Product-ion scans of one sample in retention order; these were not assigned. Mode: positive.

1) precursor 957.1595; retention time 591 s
> 40 %: 957.161, 737.505, 853.585, 679.462, 795.551, 621.417 | 10–40 %: 563.374, 911.630, 505.337, 117.090, 447.292, 87.044, 622.426, 936.636, 175.135, 937.135, 738.503, 955.182

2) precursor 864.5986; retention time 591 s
> 40 %: 864.602 | 10–40 %: 860.584, 860.926, 862.624, 861.249 | ≤ 10 %: 862.109, 861.570, 157.120, 117.089, 861.938, 861.855, 365.139, 737.499, 845.249, 233.178, 844.569, 137.104, 576.871

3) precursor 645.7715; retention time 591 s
> 40 %: 447.292, 267.177, 389.253, 305.873, 117.091, 337.102, 505.329, 325.218, 621.417, 186.124, 563.378, 215.148, 99.079, 438.290, 157.105, 273.188, 244.168, 622.415

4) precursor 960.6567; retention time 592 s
> 40 %: 960.666 | 10–40 %: 958.188, 958.690 | ≤ 10 %: 957.668, 957.163, 795.545, 447.292, 563.381, 621.422, 679.461, 937.141, 737.504, 87.043, 853.585, 175.134, 505.336, 936.636, 738.515

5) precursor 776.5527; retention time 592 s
> 40 %: 117.090, 389.253, 438.281, 87.043, 467.312, 447.295, 621.419, 737.506 | 10–40 %: 525.352, 525.847, 409.270, 99.081, 679.473, 267.180, 115.077, 157.121, 186.128, 81.033

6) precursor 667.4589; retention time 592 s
> 40 %: 667.453 | 10–40 %: 365.136, 665.558, 648.456, 325.200, 665.472, 665.950, 660.467, 664.468, 648.799, 648.124, 648.086, 649.109, 248.165, 186.120, 621.417, 641.660 | ≤ 10 %: 244.164

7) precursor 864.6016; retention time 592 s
> 40 %: 864.601 | 10–40 %: 862.628, 860.907, 860.583, 862.142, 101.072, 861.232 | ≤ 10 %: 861.579, 365.138, 861.906, 87.043, 737.494, 175.141, 860.268, 320.753, 862.244, 787.053, 778.044

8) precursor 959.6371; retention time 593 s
> 40 %: 959.643 | 10–40 %: 957.163, 957.668, 737.505, 621.419 | ≤ 10 %: 87.043, 795.542, 563.373, 679.464, 937.144, 505.331, 936.639, 853.584, 447.295, 955.714, 117.091, 389.251, 99.079

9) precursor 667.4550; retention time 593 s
> 40 %: 667.454 | 10–40 %: 117.090, 365.133, 583.396, 447.289 | ≤ 10 %: 175.134, 247.832, 267.182, 115.073, 325.216, 99.080, 305.870, 665.570, 648.770, 648.105, 244.168, 351.177, 563.381

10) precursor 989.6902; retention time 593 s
> 40 %: 989.686 | 10–40 %: 987.709, 960.658, 117.090 | ≤ 10 %: 961.665, 961.137, 987.221, 961.191, 960.154, 959.652, 986.704, 987.169, 389.254, 257.235, 959.608, 337.103, 962.184, 175.134

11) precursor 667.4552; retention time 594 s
> 40 %: 667.457 | 10–40 %: 117.090, 648.449 | ≤ 10 %: 81.032, 99.082, 244.164, 87.044, 325.201, 365.141, 665.569, 186.125, 648.105, 505.337, 157.102, 621.424, 665.120, 215.140, 286.866

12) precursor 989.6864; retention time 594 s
> 40 %: 989.689 | 10–40 %: 987.717, 987.200 | ≤ 10 %: 961.162, 986.185, 337.101, 960.682, 986.715, 117.089, 959.634, 960.155, 795.517, 87.044, 313.201, 255.154, 960.631, 620.418, 902.263

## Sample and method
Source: Homo sapiens
Instrument: maXis
Material: feces
Project: Danone fermentation study
